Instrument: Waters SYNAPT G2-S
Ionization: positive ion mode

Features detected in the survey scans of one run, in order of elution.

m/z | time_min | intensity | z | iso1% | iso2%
144.928 | 11.33 | 6.2e3 | - | - | -
480.925 | 11.33 | 5.2e3 | - | - | -
340.160 | 11.33 | 4.1e3 | - | - | -
178.059 | 11.33 | 2.6e3 | - | - | -
763.360 | 11.33 | 2.4e3 | - | - | -
745.373 | 11.33 | 2.0e3 | - | - | -
200.041 | 11.39 | 6.6e3 | - | - | -
527.156 | 11.39 | 2.0e3 | - | - | -
191.041 | 11.39 | 2.0e3 | - | - | -
253.008 | 11.45 | 7.3e3 | - | - | -
346.027 | 11.45 | 3.9e3 | - | - | -
680.204 | 11.45 | 3.7e3 | - | - | -
749.366 | 11.45 | 3.4e3 | - | - | -
752.368 | 11.45 | 1.9e3 | - | - | -
453.170 | 11.53 | 8.2e3 | - | - | -
260.075 | 11.60 | 7.4e3 | - | - | -
143.032 | 11.68 | 7.6e3 | - | - | -
760.219 | 11.68 | 5.6e3 | - | - | -
260.053 | 11.68 | 5.3e3 | - | - | -
232.082 | 11.68 | 3.4e3 | - | - | -
208.170 | 11.68 | 2.8e3 | - | - | -
754.362 | 11.68 | 2.6e3 | - | - | -
827.395 | 11.68 | 2.3e3 | - | - | -
301.152 | 11.74 | 7.1e3 | - | - | -
832.239 | 11.74 | 6.0e3 | - | - | -
214.107 | 11.82 | 9.0e3 | - | - | -
471.182 | 11.89 | 8.6e3 | 1 | 31 | -
255.134 | 11.89 | 8.5e3 | - | - | -
168.066 | 11.89 | 6.8e3 | - | - | -
309.129 | 11.89 | 5.7e3 | - | - | -
102.056 | 11.89 | 5.0e3 | - | - | -
297.144 | 11.89 | 4.6e3 | - | - | -
255.097 | 11.89 | 2.9e3 | - | - | -
216.087 | 11.95 | 8.9e3 | - | - | -
276.144 | 11.95 | 8.6e3 | - | - | -
262.129 | 11.95 | 8.4e3 | - | - | -
109.029 | 11.95 | 8.1e3 | - | - | -
234.097 | 11.95 | 6.6e3 | - | - | -
226.070 | 11.95 | 5.8e3 | - | - | -
238.071 | 11.95 | 5.2e3 | - | - | -
258.134 | 11.95 | 4.4e3 | - | - | -
256.082 | 11.95 | 4.3e3 | - | - | -
502.115 | 11.95 | 4.2e3 | - | - | -
244.118 | 11.95 | 3.8e3 | - | - | -
294.128 | 11.95 | 3.6e3 | - | - | -
264.107 | 11.95 | 3.2e3 | - | - | -
216.123 | 11.95 | 2.4e3 | - | - | -
188.092 | 11.95 | 2.3e3 | - | - | -
743.373 | 11.95 | 2.1e3 | - | - | -
768.393 | 11.95 | 2.1e3 | - | - | -
237.088 | 11.95 | 1.8e3 | - | - | -
425.239 | 12.04 | 8.8e3 | - | - | -
158.951 | 12.04 | 6.7e3 | - | - | -
333.086 | 12.04 | 4.2e3 | - | - | -
793.372 | 12.04 | 3.0e3 | - | - | -
807.388 | 12.04 | 2.7e3 | 1 | 72 | -
499.116 | 12.04 | 2.3e3 | - | - | -
310.129 | 12.04 | 2.3e3 | - | - | -
832.392 | 12.04 | 1.8e3 | - | - | -
190.098 | 12.10 | 4.8e3 | - | - | -
359.202 | 12.10 | 4.2e3 | - | - | -
799.383 | 12.10 | 3.3e3 | - | - | -
761.219 | 12.10 | 3.3e3 | - | - | -
824.405 | 12.10 | 2.3e3 | - | - | -
686.197 | 12.18 | 6.2e3 | 1 | 34 | -
840.396 | 12.18 | 5.1e3 | - | - | -
240.232 | 12.18 | 4.5e3 | - | - | -
835.232 | 12.18 | 3.5e3 | - | - | -
835.405 | 12.18 | 2.2e3 | - | - | -
774.369 | 12.18 | 2.2e3 | - | - | -
147.113 | 12.24 | 7.5e3 | - | - | -
791.382 | 12.24 | 2.5e3 | - | - | -
584.157 | 12.33 | 8.7e3 | - | - | -
116.071 | 12.33 | 6.4e3 | - | - | -
206.152 | 12.33 | 6.3e3 | - | - | -
636.271 | 12.33 | 4.7e3 | - | - | -
374.214 | 12.33 | 3.6e3 | - | - | -
635.770 | 12.33 | 3.6e3 | - | - | -
805.389 | 12.33 | 2.5e3 | - | - | -
692.369 | 12.33 | 2.3e3 | - | - | -
776.377 | 12.33 | 1.7e3 | - | - | -
615.222 | 12.39 | 8.2e3 | - | - | -
429.091 | 12.39 | 7.2e3 | - | - | -
280.095 | 12.39 | 5.8e3 | - | - | -
238.119 | 12.39 | 4.9e3 | - | - | -
562.125 | 12.39 | 4.0e3 | - | - | -
386.214 | 12.39 | 3.8e3 | - | - | -
129.103 | 12.39 | 3.8e3 | - | - | -
689.351 | 12.39 | 3.6e3 | - | - | -
318.129 | 12.39 | 3.4e3 | - | - | -
144.102 | 12.39 | 3.0e3 | - | - | -
300.119 | 12.39 | 2.7e3 | - | - | -
381.089 | 12.45 | 8.8e3 | - | - | -
246.181 | 12.45 | 8.5e3 | - | - | -
230.096 | 12.45 | 5.2e3 | - | - | -
760.211 | 12.45 | 5.2e3 | - | - | -
186.106 | 12.45 | 4.4e3 | - | - | -
828.094 | 12.45 | 2.9e3 | - | - | -
461.125 | 12.60 | 8.5e3 | - | - | -
273.144 | 12.60 | 5.3e3 | - | - | -
114.055 | 12.60 | 3.4e3 | - | - | -
112.112 | 12.68 | 5.2e3 | - | - | -
601.332 | 12.74 | 5.1e3 | 1 | 41 | -
828.751 | 12.74 | 3.7e3 | - | - | -
820.393 | 12.74 | 2.6e3 | - | - | -
244.165 | 12.74 | 2.5e3 | - | - | -
843.414 | 12.74 | 2.5e3 | - | - | -
846.435 | 12.74 | 2.3e3 | - | - | -
408.233 | 12.83 | 8.7e3 | - | - | -
147.113 | 12.83 | 6.5e3 | - | - | -
760.219 | 12.83 | 4.8e3 | - | - | -
799.399 | 12.83 | 3.9e3 | - | - | -
830.398 | 12.83 | 3.8e3 | - | - | -
816.415 | 12.83 | 3.2e3 | - | - | -
848.510 | 12.83 | 2.5e3 | - | - | -
827.884 | 12.83 | 2.5e3 | - | - | -
823.401 | 12.83 | 2.4e3 | - | - | -
836.242 | 12.83 | 1.9e3 | - | - | -
813.384 | 12.83 | 1.9e3 | - | - | -
826.398 | 12.89 | 3.2e3 | 1 | 80 | -
810.421 | 12.89 | 3.0e3 | - | - | -
383.014 | 13.10 | 9.2e3 | - | - | -
298.096 | 13.10 | 8.4e3 | - | - | -
818.397 | 13.18 | 8.7e3 | - | - | -
263.160 | 13.18 | 5.8e3 | - | - | -
260.113 | 13.18 | 5.6e3 | - | - | -
242.102 | 13.18 | 3.7e3 | - | - | -
795.283 | 13.18 | 3.3e3 | - | - | -
211.108 | 13.18 | 3.2e3 | - | - | -
793.385 | 13.33 | 4.7e3 | - | - | -
457.201 | 13.33 | 3.8e3 | - | - | -
328.695 | 13.39 | 9.0e3 | - | - | -
793.072 | 13.39 | 2.5e3 | - | - | -
813.159 | 13.45 | 6.3e3 | - | - | -
128.071 | 13.45 | 5.6e3 | - | - | -
791.181 | 13.45 | 4.9e3 | - | - | -
795.425 | 13.53 | 4.1e3 | - | - | -
833.239 | 13.60 | 5.2e3 | - | - | -
786.396 | 13.60 | 5.1e3 | - | - | -
808.004 | 13.60 | 4.3e3 | - | - | -
796.674 | 13.60 | 3.9e3 | - | - | -
844.409 | 13.68 | 6.1e3 | - | - | -
785.140 | 13.68 | 5.4e3 | - | - | -
801.472 | 13.68 | 4.7e3 | - | - | -
825.399 | 13.68 | 4.4e3 | - | - | -
801.864 | 13.74 | 8.4e3 | - | - | -
767.003 | 13.74 | 7.8e3 | - | - | -
803.946 | 13.74 | 6.5e3 | - | - | -
842.517 | 13.74 | 6.4e3 | - | - | -
847.392 | 13.74 | 5.9e3 | - | - | -
842.957 | 13.74 | 5.8e3 | - | - | -
804.188 | 13.74 | 5.5e3 | - | - | -
842.405 | 13.74 | 5.5e3 | - | - | -
766.504 | 13.74 | 5.0e3 | - | - | -
836.403 | 13.74 | 4.5e3 | - | - | -
847.851 | 13.74 | 4.4e3 | - | - | -
807.139 | 13.74 | 4.4e3 | 2 | 101 | -
844.996 | 13.74 | 4.3e3 | - | - | -
848.459 | 13.74 | 3.8e3 | - | - | -
846.556 | 13.74 | 3.8e3 | - | - | -
848.907 | 13.74 | 3.7e3 | - | - | -
823.897 | 13.74 | 3.5e3 | - | - | -
737.097 | 13.83 | 9.0e3 | - | - | -
806.004 | 13.83 | 7.8e3 | - | - | -
807.291 | 13.83 | 6.9e3 | - | - | -
849.414 | 13.83 | 6.6e3 | - | - | -
816.902 | 13.83 | 6.4e3 | - | - | -
840.757 | 13.83 | 4.5e3 | - | - | -
804.002 | 13.83 | 4.5e3 | - | - | -
849.457 | 13.83 | 4.4e3 | - | - | -
842.107 | 13.83 | 4.4e3 | - | - | -
849.703 | 13.83 | 4.3e3 | - | - | -
839.901 | 13.83 | 4.2e3 | - | - | -
843.195 | 13.83 | 4.1e3 | - | - | -
838.095 | 13.83 | 4.0e3 | - | - | -
764.997 | 13.89 | 9.3e3 | - | - | -
783.374 | 13.89 | 9.1e3 | - | - | -
786.188 | 13.89 | 8.3e3 | - | - | -
841.458 | 13.89 | 8.2e3 | 2 | 100 | -
803.759 | 13.89 | 8.0e3 | - | - | -
798.669 | 13.89 | 7.7e3 | - | - | -
805.804 | 13.89 | 7.7e3 | - | - | -
764.868 | 13.89 | 7.4e3 | 2 | 71 | -
755.876 | 13.89 | 7.0e3 | - | - | -
756.000 | 13.89 | 6.5e3 | - | - | -
841.205 | 13.89 | 6.4e3 | - | - | -
810.887 | 13.89 | 6.0e3 | - | - | -
766.751 | 13.89 | 5.7e3 | - | - | -
764.774 | 13.89 | 5.7e3 | - | - | -
801.200 | 13.89 | 5.1e3 | - | - | -
767.131 | 13.89 | 4.8e3 | - | - | -
797.376 | 13.89 | 4.4e3 | - | - | -
770.365 | 13.89 | 3.8e3 | - | - | -
770.284 | 13.95 | 8.1e3 | - | - | -
809.098 | 13.95 | 7.8e3 | 1 | 81 | -
808.548 | 13.95 | 7.8e3 | 2 | 101 | -
766.882 | 13.95 | 6.7e3 | - | - | -
810.241 | 13.95 | 5.5e3 | - | - | -
809.195 | 13.95 | 4.8e3 | - | - | -
808.656 | 14.03 | 7.9e3 | - | - | -
808.584 | 14.03 | 7.2e3 | - | - | -
809.893 | 14.03 | 6.6e3 | - | - | -
845.200 | 14.03 | 6.3e3 | - | - | -
809.997 | 14.03 | 5.8e3 | - | - | -
810.193 | 14.03 | 4.6e3 | 2 | 129 | -
835.309 | 14.03 | 4.4e3 | - | - | -
810.057 | 14.03 | 4.2e3 | - | - | -
840.636 | 14.03 | 4.2e3 | 2 | 159 | -
836.199 | 14.03 | 2.9e3 | - | - | -
808.899 | 14.09 | 6.4e3 | - | - | -
849.796 | 14.09 | 3.6e3 | - | - | -
765.135 | 14.18 | 5.3e3 | - | - | -
457.201 | 14.24 | 7.2e3 | - | - | -
763.510 | 14.24 | 7.1e3 | - | - | -
841.109 | 14.24 | 5.8e3 | - | - | -
762.124 | 14.24 | 5.8e3 | - | - | -
848.424 | 14.24 | 4.3e3 | - | - | -
849.857 | 14.24 | 4.2e3 | - | - | -
814.283 | 14.24 | 4.2e3 | - | - | -
844.393 | 14.24 | 3.7e3 | - | - | -
848.505 | 14.24 | 3.5e3 | - | - | -
814.545 | 14.32 | 7.5e3 | - | - | -
763.444 | 14.32 | 6.2e3 | - | - | -
756.135 | 14.32 | 3.8e3 | - | - | -
841.455 | 14.32 | 3.7e3 | - | - | -
839.217 | 14.38 | 4.3e3 | - | - | -
731.001 | 14.38 | 3.1e3 | - | - | -
363.115 | 14.45 | 5.4e3 | - | - | -
816.133 | 14.45 | 4.8e3 | - | - | -
832.240 | 14.45 | 4.3e3 | - | - | -
822.428 | 14.53 | 6.0e3 | - | - | -
814.221 | 14.53 | 5.2e3 | - | - | -
840.544 | 14.53 | 3.4e3 | - | - | -
770.383 | 14.53 | 3.3e3 | - | - | -
843.045 | 14.53 | 3.3e3 | - | - | -
818.941 | 14.53 | 3.2e3 | - | - | -
763.284 | 14.59 | 6.4e3 | - | - | -
829.409 | 14.59 | 4.7e3 | - | - | -
814.786 | 14.59 | 3.8e3 | - | - | -
830.438 | 14.59 | 3.5e3 | - | - | -
842.942 | 14.59 | 3.4e3 | - | - | -
798.408 | 14.59 | 3.4e3 | - | - | -
840.416 | 14.59 | 3.4e3 | - | - | -
822.549 | 14.59 | 3.1e3 | - | - | -
841.409 | 14.67 | 4.3e3 | - | - | -
812.389 | 14.67 | 4.1e3 | - | - | -
779.411 | 14.67 | 3.8e3 | - | - | -
808.838 | 14.67 | 3.3e3 | - | - | -
763.379 | 14.74 | 6.4e3 | - | - | -
848.195 | 14.74 | 2.8e3 | - | - | -
814.604 | 14.82 | 6.8e3 | - | - | -
817.408 | 14.82 | 6.2e3 | - | - | -
128.071 | 14.82 | 6.1e3 | - | - | -
509.255 | 14.82 | 6.1e3 | - | - | -
827.425 | 14.82 | 5.5e3 | - | - | -
775.211 | 14.82 | 4.2e3 | - | - | -
817.783 | 14.82 | 4.1e3 | - | - | -
763.400 | 14.82 | 3.9e3 | - | - | -
813.415 | 14.82 | 3.8e3 | - | - | -
826.958 | 14.82 | 3.7e3 | - | - | -
846.423 | 14.82 | 3.6e3 | - | - | -
840.311 | 14.82 | 2.8e3 | - | - | -
764.802 | 14.88 | 8.6e3 | - | - | -
816.147 | 14.88 | 8.5e3 | - | - | -
651.113 | 14.88 | 8.3e3 | - | - | -
829.244 | 14.88 | 8.3e3 | - | - | -
814.590 | 14.88 | 8.0e3 | - | - | -
760.133 | 14.88 | 7.1e3 | - | - | -
688.814 | 14.88 | 7.0e3 | - | - | -
764.657 | 14.88 | 6.4e3 | - | - | -
689.357 | 14.88 | 5.9e3 | - | - | -
818.054 | 14.88 | 5.7e3 | - | - | -
817.590 | 14.88 | 5.5e3 | - | - | -
829.329 | 14.88 | 5.1e3 | - | - | -
348.069 | 14.88 | 5.1e3 | - | - | -
749.380 | 14.88 | 5.0e3 | - | - | -
817.878 | 14.88 | 4.9e3 | 3 | 78 | -
816.238 | 14.88 | 4.7e3 | - | - | -
484.115 | 14.88 | 4.2e3 | - | - | -
136.062 | 14.88 | 4.1e3 | - | - | -
846.053 | 14.88 | 3.5e3 | - | - | -
817.612 | 14.88 | 3.4e3 | 3 | 208 | -
763.214 | 14.88 | 3.4e3 | - | - | -
829.150 | 14.94 | 9.3e3 | - | - | -
814.424 | 14.94 | 9.3e3 | - | - | -
814.512 | 14.94 | 8.6e3 | - | - | -
828.958 | 14.94 | 8.4e3 | - | - | -
746.801 | 14.94 | 7.6e3 | - | - | -
689.282 | 14.94 | 7.5e3 | - | - | -
764.948 | 14.94 | 5.5e3 | - | - | -
814.687 | 14.94 | 5.2e3 | - | - | -
815.875 | 14.94 | 4.8e3 | - | - | -
814.495 | 14.94 | 4.4e3 | - | - | -
635.139 | 14.94 | 4.3e3 | - | - | -
158.093 | 14.94 | 4.3e3 | - | - | -
814.461 | 14.94 | 3.7e3 | - | - | -
508.759 | 15.03 | 5.4e3 | - | - | -
688.896 | 15.03 | 4.8e3 | - | - | -
543.130 | 15.09 | 6.1e3 | - | - | -
317.218 | 15.17 | 6.2e3 | - | - | -
762.211 | 15.17 | 4.7e3 | - | - | -
801.646 | 15.17 | 4.6e3 | - | - | -
810.319 | 15.17 | 1.9e3 | - | - | -
828.082 | 15.23 | 8.4e3 | 3 | 76 | -
709.931 | 15.23 | 8.0e3 | - | - | -
827.913 | 15.23 | 5.5e3 | 3 | 151 | -
619.253 | 15.23 | 3.9e3 | - | - | -
451.738 | 15.23 | 2.0e3 | - | - | -
738.924 | 15.23 | 1.9e3 | - | - | -
130.087 | 15.23 | 1.9e3 | - | - | -
295.150 | 15.23 | 1.6e3 | - | - | -
828.430 | 15.31 | 3.7e3 | - | - | -
205.155 | 15.31 | 3.5e3 | - | - | -
172.109 | 15.31 | 2.2e3 | - | - | -
347.228 | 15.31 | 1.8e3 | - | - | -
258.110 | 15.31 | 1.7e3 | - | - | -
241.235 | 15.31 | 1.6e3 | - | - | -
330.166 | 15.37 | 4.4e3 | - | - | -
380.095 | 15.37 | 2.9e3 | - | - | -
297.144 | 15.37 | 2.8e3 | - | - | -
385.725 | 15.37 | 2.3e3 | - | - | -
783.985 | 15.37 | 1.7e3 | - | - | -
610.830 | 15.37 | 1.3e3 | 2 | 109 | -
234.183 | 15.37 | 1.1e3 | - | - | -
525.276 | 15.37 | 1.0e3 | - | - | -
527.156 | 15.37 | 9.0e2 | - | - | -
627.199 | 15.43 | 7.5e3 | 1 | 20 | -
296.066 | 15.43 | 4.0e3 | - | - | -
162.113 | 15.43 | 2.4e3 | - | - | -
381.079 | 15.43 | 2.1e3 | - | - | -
104.108 | 15.43 | 2.0e3 | - | - | -
510.799 | 15.43 | 1.5e3 | 2 | 68 | -
519.178 | 15.43 | 1.0e3 | - | - | -
443.255 | 15.52 | 1.1e3 | - | - | -
236.993 | 15.52 | 8.3e2 | - | - | -
252.172 | 15.52 | 8.0e2 | - | - | -
194.118 | 15.52 | 7.7e2 | - | - | -
118.087 | 15.58 | 3.0e3 | - | - | -
775.614 | 15.58 | 2.3e3 | 1 | 75 | -
515.538 | 15.58 | 1.8e3 | - | - | -
785.604 | 15.58 | 1.1e3 | - | - | -
825.633 | 15.58 | 1.1e3 | - | - | -
296.170 | 15.58 | 8.6e2 | - | - | -
811.598 | 15.58 | 5.7e2 | - | - | -
231.249 | 15.58 | 4.2e2 | - | - | -
100.076 | 15.66 | 7.4e3 | - | - | -
503.106 | 15.66 | 4.7e3 | - | - | -
342.018 | 15.66 | 4.6e3 | - | - | -
430.089 | 15.66 | 4.3e3 | - | - | -
787.617 | 15.66 | 3.8e3 | 1 | 40 | -
284.137 | 15.66 | 3.6e3 | - | - | -
431.085 | 15.66 | 3.2e3 | 1 | 26 | -
343.015 | 15.66 | 3.2e3 | - | - | -
268.978 | 15.66 | 3.0e3 | - | - | -
839.647 | 15.66 | 2.6e3 | 1 | 72 | -
489.055 | 15.66 | 2.2e3 | 1 | 44 | 40
324.986 | 15.66 | 2.0e3 | - | - | -
761.598 | 15.66 | 1.9e3 | - | - | -
371.064 | 15.66 | 1.8e3 | 1 | 38 | -
209.011 | 15.66 | 1.8e3 | - | - | -
228.171 | 15.66 | 1.5e3 | - | - | -
551.330 | 15.66 | 9.2e2 | - | - | -
475.002 | 15.66 | 9.1e2 | - | - | -
833.645 | 15.66 | 7.9e2 | - | - | -
415.036 | 15.72 | 8.6e3 | 1 | 38 | 27
789.634 | 15.72 | 6.8e3 | 1 | 52 | 18
801.634 | 15.72 | 4.8e3 | 1 | 48 | -
326.966 | 15.72 | 4.4e3 | 1 | 26 | 26
813.635 | 15.72 | 4.3e3 | 1 | 59 | -
283.049 | 15.72 | 3.8e3 | - | - | -
375.223 | 15.72 | 1.7e3 | - | - | -
828.666 | 15.72 | 1.5e3 | - | - | -
806.720 | 15.72 | 1.4e3 | 1 | 55 | -
832.737 | 15.72 | 1.2e3 | - | - | -
802.652 | 15.72 | 1.0e3 | - | - | -
401.985 | 15.72 | 8.9e2 | - | - | -
837.604 | 15.72 | 8.5e2 | - | - | -
745.549 | 15.72 | 8.4e2 | - | - | -
800.623 | 15.72 | 7.2e2 | - | - | -
224.129 | 15.72 | 7.1e2 | - | - | -
323.197 | 15.72 | 6.8e2 | - | - | -
285.335 | 15.72 | 6.4e2 | - | - | -
827.652 | 15.80 | 5.6e3 | 1 | 40 | -
794.722 | 15.80 | 3.8e3 | 1 | 64 | -
820.734 | 15.80 | 3.4e3 | 1 | 54 | -
768.705 | 15.80 | 2.7e3 | 1 | 56 | -
846.750 | 15.80 | 2.3e3 | 1 | 41 | -
613.185 | 15.80 | 2.1e3 | - | - | -
780.706 | 15.80 | 1.9e3 | - | - | -
535.470 | 15.80 | 1.5e3 | - | - | -
265.019 | 15.80 | 1.3e3 | - | - | -
237.080 | 15.80 | 1.2e3 | - | - | -
192.981 | 15.80 | 1.2e3 | - | - | -
291.994 | 15.80 | 1.0e3 | - | - | -
640.584 | 15.80 | 8.8e2 | - | - | -
787.674 | 15.80 | 7.9e2 | - | - | -
495.439 | 15.80 | 7.7e2 | - | - | -
521.134 | 15.80 | 5.1e2 | - | - | -
266.999 | 15.86 | 4.9e3 | 1 | 28 | 17
808.736 | 15.86 | 4.6e3 | 1 | 44 | -
